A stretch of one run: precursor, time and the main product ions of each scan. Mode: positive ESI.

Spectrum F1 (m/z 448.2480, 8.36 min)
<pre>
113.047 220
301.140 134
359.269 67
430.194 65
431.242 999
</pre>

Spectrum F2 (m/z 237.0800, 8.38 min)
<pre>
149.137 20
177.190 38
179.157 20
191.067 44
194.995 999
195.840 36
209.066 101
219.125 359
</pre>

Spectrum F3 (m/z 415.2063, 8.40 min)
<pre>
119.037 999
126.987 63
132.965 56
247.138 44
277.127 79
279.071 75
295.111 370
299.169 54
315.139 37
341.105 42
396.706 47
397.311 192
398.270 38
415.200 59
</pre>

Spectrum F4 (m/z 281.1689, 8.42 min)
<pre>
95.084 39
104.991 36
105.032 132
109.100 40
147.042 103
193.062 80
217.099 42
219.078 98
235.108 46
245.093 177
253.117 36
263.103 158
263.196 47
281.168 999
</pre>

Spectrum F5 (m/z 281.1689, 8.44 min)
<pre>
135.117 40
161.066 64
167.043 45
169.053 51
195.142 44
205.200 50
225.128 106
235.170 66
237.277 72
245.213 218
249.235 57
253.180 69
263.120 999
264.223 72
</pre>

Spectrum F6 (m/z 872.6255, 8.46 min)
<pre>
564.306 46
588.216 151
604.610 37
685.795 59
687.747 999
688.844 49
785.563 219
786.589 83
812.334 68
815.611 59
828.882 51
854.513 57
855.633 85
858.411 55
</pre>

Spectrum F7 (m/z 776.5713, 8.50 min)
<pre>
562.628 63
591.685 999
592.656 44
599.504 43
633.056 36
663.143 40
678.558 33
691.511 45
718.563 26
730.286 29
732.143 30
749.287 44
758.395 108
759.376 38
</pre>

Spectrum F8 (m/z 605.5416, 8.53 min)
<pre>
95.084 653
97.100 320
107.084 90
109.100 430
111.115 168
121.099 272
123.115 210
135.115 330
137.130 127
149.130 138
151.146 89
247.238 97
265.248 274
605.541 999
</pre>

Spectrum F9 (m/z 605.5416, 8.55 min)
<pre>
265.269 999
267.327 378
341.063 243
507.428 230
531.453 229
542.306 232
546.155 218
547.314 715
557.911 334
560.981 491
569.936 341
573.379 324
587.083 777
588.260 968
</pre>

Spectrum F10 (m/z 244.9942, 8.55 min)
<pre>
98.983 30
117.008 67
128.952 37
129.009 10
147.018 377
151.013 45
163.013 64
165.029 105
178.948 22
181.022 9
189.877 13
217.097 13
227.139 15
244.994 999
</pre>

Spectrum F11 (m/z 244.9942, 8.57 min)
<pre>
135.093 116
146.984 999
167.956 90
171.159 248
178.939 150
184.089 98
185.032 112
187.108 240
203.112 183
204.022 76
213.172 441
216.109 95
217.266 156
227.199 712
</pre>

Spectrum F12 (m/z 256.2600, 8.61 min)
<pre>
107.099 51
155.043 58
159.025 292
161.110 49
169.185 50
195.150 84
198.117 75
203.252 183
214.147 109
215.189 55
220.244 70
221.150 381
238.129 999
239.100 722
</pre>

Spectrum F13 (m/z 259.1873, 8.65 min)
<pre>
104.084 257
105.032 517
154.837 231
175.109 550
177.034 276
184.020 249
184.167 534
189.181 254
203.059 999
207.240 250
212.910 247
213.124 330
241.154 448
241.187 291
</pre>

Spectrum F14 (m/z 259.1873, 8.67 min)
<pre>
129.041 445
147.123 999
171.187 76
175.186 90
185.185 79
199.073 112
201.134 84
217.124 209
218.069 70
227.129 101
229.229 77
231.215 151
241.133 968
242.245 331
</pre>

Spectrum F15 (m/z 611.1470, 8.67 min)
<pre>
147.115 106
149.043 57
163.013 63
221.081 83
285.005 63
355.065 154
356.065 256
422.994 850
461.142 64
499.023 76
525.076 55
555.086 781
581.136 61
611.148 999
</pre>

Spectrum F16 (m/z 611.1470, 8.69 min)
<pre>
221.051 24
281.107 32
355.057 199
356.032 349
555.124 999
578.307 28
593.263 44
594.239 43
</pre>

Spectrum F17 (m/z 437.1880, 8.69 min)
<pre>
98.983 196
101.965 5
140.948 6
156.916 5
210.946 31
212.944 23
254.898 6
303.116 17
303.151 31
329.227 6
330.769 7
377.792 6
418.970 6
437.187 999
</pre>

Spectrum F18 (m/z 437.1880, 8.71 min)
<pre>
210.936 175
213.012 162
322.916 725
324.886 999
326.965 303
356.981 95
376.978 239
379.443 154
392.289 209
394.866 129
399.124 98
401.213 148
419.196 538
419.886 110
</pre>

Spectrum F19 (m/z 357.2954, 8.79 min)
<pre>
105.032 148
115.037 211
185.008 38
227.922 119
237.917 35
247.165 35
267.964 307
287.004 36
297.134 49
298.843 43
315.142 58
316.853 999
317.857 44
326.849 225
</pre>

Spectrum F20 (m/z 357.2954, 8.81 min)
<pre>
113.126 91
114.986 272
133.041 126
221.150 32
227.133 154
235.123 53
245.128 999
275.208 44
297.153 85
311.275 31
322.196 43
339.192 379
340.314 120
341.090 241
</pre>

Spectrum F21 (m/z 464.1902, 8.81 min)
<pre>
106.870 182
109.844 182
110.048 191
171.135 999
177.957 153
190.840 133
215.846 152
308.029 156
335.007 187
352.021 259
391.082 552
408.096 466
436.219 158
447.165 230
</pre>

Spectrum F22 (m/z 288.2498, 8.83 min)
<pre>
106.085 999
177.065 35
178.068 99
227.197 300
270.239 38
288.248 478
</pre>

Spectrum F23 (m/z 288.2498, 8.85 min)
<pre>
106.054 999
169.915 20
227.143 317
228.089 29
229.173 27
253.120 46
270.179 260
271.222 149
</pre>

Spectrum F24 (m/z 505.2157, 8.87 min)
<pre>
283.046 206
385.432 175
441.992 153
445.101 371
447.115 125
448.322 115
449.180 446
460.910 138
462.269 186
487.285 999
488.357 775
489.151 111
496.117 230
496.877 324
</pre>

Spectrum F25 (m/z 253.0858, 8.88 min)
<pre>
105.032 154
121.063 107
133.063 999
168.982 30
175.073 21
229.920 76
235.108 56
239.915 23
</pre>

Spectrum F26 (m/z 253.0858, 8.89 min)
<pre>
59.088 118
105.080 60
121.108 88
133.081 448
169.127 68
175.067 85
193.041 225
194.958 261
197.065 68
207.177 220
211.068 243
217.212 293
221.112 76
235.137 999
</pre>

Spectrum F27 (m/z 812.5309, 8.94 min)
<pre>
207.930 999
454.307 37
528.371 55
605.556 745
626.403 34
627.638 663
645.663 95
658.539 21
672.204 24
695.233 28
714.672 509
725.517 916
726.415 30
794.351 62
</pre>

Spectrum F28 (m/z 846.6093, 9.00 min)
<pre>
562.252 80
564.306 140
566.294 50
582.294 56
605.513 92
639.699 35
659.680 36
661.577 999
662.335 55
748.589 55
759.574 201
783.356 40
802.272 34
828.617 54
</pre>

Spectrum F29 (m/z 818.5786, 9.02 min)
<pre>
536.237 41
594.460 25
615.580 28
632.884 38
633.756 999
729.422 116
731.605 117
755.295 34
758.498 23
765.466 27
782.038 25
783.487 411
800.576 139
801.603 35
</pre>

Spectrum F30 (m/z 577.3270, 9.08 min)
<pre>
185.004 67
265.214 28
415.303 999
416.422 236
517.177 55
519.255 87
533.133 33
542.301 50
548.847 20
549.974 38
559.301 104
560.354 134
568.941 53
</pre>

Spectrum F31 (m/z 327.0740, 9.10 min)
<pre>
105.038 767
175.022 72
205.160 329
207.178 166
223.049 518
249.122 62
251.002 999
253.234 41
267.109 105
271.184 47
281.233 79
299.366 32
309.113 360
310.232 54
</pre>

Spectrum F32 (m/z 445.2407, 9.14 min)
<pre>
223.197 58
235.283 79
255.136 63
326.184 96
356.930 55
359.974 75
385.181 72
387.232 253
401.075 82
403.058 98
409.274 114
427.046 171
428.008 64
429.180 999
</pre>

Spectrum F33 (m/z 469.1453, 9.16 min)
<pre>
105.997 88
184.058 161
185.056 72
212.878 79
309.369 81
334.170 69
367.280 156
368.902 99
409.091 455
411.038 160
427.773 87
451.373 999
452.338 156
460.374 100
</pre>

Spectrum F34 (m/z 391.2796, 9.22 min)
<pre>
149.021 999
161.034 61
167.031 103
239.043 30
335.040 524
336.040 26
</pre>

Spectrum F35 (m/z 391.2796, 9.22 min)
<pre>
149.009 899
149.832 20
166.994 165
193.164 35
261.085 240
279.159 999
335.201 50
373.150 119
</pre>

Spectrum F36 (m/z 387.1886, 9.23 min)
<pre>
175.013 128
231.075 75
275.064 89
331.126 999
387.188 105
</pre>

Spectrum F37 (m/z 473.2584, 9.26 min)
<pre>
330.212 141
352.075 124
375.107 159
382.942 101
388.163 177
401.204 149
403.223 102
413.198 127
417.204 271
428.910 322
434.912 147
437.047 105
455.273 999
456.262 521
</pre>

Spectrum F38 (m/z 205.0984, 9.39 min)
<pre>
119.014 45
132.993 39
135.167 215
146.044 35
149.111 183
159.061 56
163.079 195
163.980 425
170.100 76
187.100 999
188.029 109
200.087 198
202.215 91
203.140 252
</pre>

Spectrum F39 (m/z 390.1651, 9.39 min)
<pre>
112.929 31
128.952 54
149.034 62
150.910 35
161.034 86
205.099 103
225.852 28
239.044 76
270.883 31
333.131 174
334.134 474
335.039 999
</pre>

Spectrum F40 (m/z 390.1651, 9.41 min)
<pre>
318.042 25
325.210 213
329.139 72
330.257 21
333.168 57
334.165 155
335.208 69
372.184 999
373.197 263
</pre>

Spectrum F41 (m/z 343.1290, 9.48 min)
<pre>
105.015 407
221.089 239
223.079 999
240.223 236
325.149 55
</pre>

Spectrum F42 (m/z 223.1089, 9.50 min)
<pre>
95.101 73
105.048 161
117.137 60
135.098 68
145.082 320
163.083 103
167.164 114
177.117 360
179.043 109
182.050 109
195.128 178
205.183 999
207.064 469
208.933 57
</pre>

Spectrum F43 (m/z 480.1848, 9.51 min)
<pre>
163.050 69
179.044 231
180.048 58
181.025 86
193.060 89
313.115 102
314.118 104
367.453 56
369.172 101
370.181 359
407.095 176
423.126 142
424.129 580
480.191 999
</pre>

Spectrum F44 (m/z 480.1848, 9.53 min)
<pre>
339.418 25
420.399 30
423.261 75
424.213 132
435.660 23
462.415 105
463.299 999
</pre>

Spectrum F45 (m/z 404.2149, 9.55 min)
<pre>
221.147 158
276.074 92
294.314 135
344.128 345
346.382 93
351.329 117
361.180 107
362.853 109
369.301 189
374.302 166
376.179 113
386.128 941
387.142 999
395.871 155
</pre>

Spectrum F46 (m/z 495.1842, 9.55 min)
<pre>
127.014 308
147.115 72
175.013 91
179.044 195
181.024 999
195.039 157
209.055 95
227.043 193
257.054 101
283.106 279
313.116 922
369.178 955
439.122 569
495.183 217
</pre>

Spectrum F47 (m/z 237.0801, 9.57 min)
<pre>
105.032 24
116.966 815
134.977 107
152.987 24
191.083 34
195.033 999
209.093 32
</pre>

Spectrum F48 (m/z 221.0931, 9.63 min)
<pre>
97.960 74
109.093 83
127.117 67
143.135 207
147.139 199
151.021 368
161.067 103
163.016 250
165.171 243
175.162 275
179.946 135
185.017 73
193.032 984
203.205 999
</pre>

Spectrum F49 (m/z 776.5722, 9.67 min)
<pre>
335.416 38
494.173 52
508.587 36
552.438 42
591.656 999
611.528 46
679.356 38
688.825 74
702.045 47
714.348 82
719.234 72
733.540 80
741.437 54
759.458 224
</pre>

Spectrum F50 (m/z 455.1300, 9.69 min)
<pre>
241.063 157
243.146 236
309.174 191
375.185 370
380.140 148
395.162 234
409.311 273
410.205 147
411.738 203
423.196 425
423.855 233
436.941 999
438.263 208
447.295 192
</pre>

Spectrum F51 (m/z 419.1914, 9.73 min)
<pre>
127.081 450
148.972 84
265.228 35
275.031 999
293.147 306
301.132 52
345.330 42
359.172 94
377.067 55
378.381 31
389.203 32
400.681 31
401.302 258
402.288 53
</pre>

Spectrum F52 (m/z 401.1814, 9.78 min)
<pre>
95.084 223
133.085 242
143.964 240
175.109 319
194.103 216
256.292 235
261.230 235
311.286 334
315.042 251
361.952 435
365.318 278
369.161 253
383.325 999
</pre>

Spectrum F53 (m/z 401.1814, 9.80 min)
<pre>
213.084 87
255.063 126
257.229 112
265.164 103
267.006 91
269.110 108
301.074 103
311.233 114
341.002 325
343.175 104
365.309 177
383.177 999
384.420 286
392.864 368
</pre>

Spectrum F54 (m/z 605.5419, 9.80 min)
<pre>
95.084 387
97.100 232
107.084 54
109.100 318
111.115 152
121.099 175
123.115 154
135.115 193
137.131 88
149.130 83
247.239 78
265.249 218
267.264 79
605.541 999
</pre>

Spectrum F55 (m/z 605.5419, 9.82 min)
<pre>
265.282 569
267.318 513
443.214 191
461.454 160
477.050 262
519.311 172
531.636 264
542.250 198
543.972 158
545.163 305
547.363 424
570.289 206
587.291 999
588.335 833
</pre>

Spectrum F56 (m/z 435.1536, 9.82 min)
<pre>
98.983 999
147.078 414
147.115 45
148.118 27
208.950 44
210.947 132
212.944 32
244.995 47
245.997 32
246.998 69
283.048 72
359.152 48
379.092 44
435.153 410
</pre>

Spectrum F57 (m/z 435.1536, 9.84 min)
<pre>
208.995 38
211.030 62
212.868 50
229.124 40
320.956 360
321.877 38
322.914 999
324.876 297
377.232 190
379.104 93
390.137 56
403.163 686
417.429 54
426.732 28
</pre>

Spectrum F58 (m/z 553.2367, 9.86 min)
<pre>
372.099 192
382.950 123
435.097 299
468.402 136
477.347 149
493.029 297
495.224 999
497.210 241
508.977 194
512.127 133
517.211 167
535.319 970
536.297 779
544.583 181
</pre>

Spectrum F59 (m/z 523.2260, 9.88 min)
<pre>
108.043 999
178.033 55
183.905 65
324.263 58
339.864 58
360.413 57
373.418 62
385.287 372
387.196 62
412.039 109
421.273 69
422.260 61
433.147 95
515.431 61
</pre>

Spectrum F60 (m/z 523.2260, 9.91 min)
<pre>
227.026 33
385.368 93
427.446 44
435.291 39
438.139 35
463.125 165
465.209 305
479.950 42
482.062 34
485.042 32
500.362 31
503.759 53
505.169 999
506.298 320
</pre>

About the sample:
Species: Homo sapiens
Acquired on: LTQ Orbitrap Velos
Run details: extract: MPLEx chloroform/methanol, organic phase (lipids); method: lipidomics LC-MS/MS, positive mode, C18 column, LTQ Orbitrap Velos; time: 24 h; treatment: pandemic H1N1 influenza virus (Cal04); strain: Calu-3; material: cultured lung cells, lipid extract
Dataset: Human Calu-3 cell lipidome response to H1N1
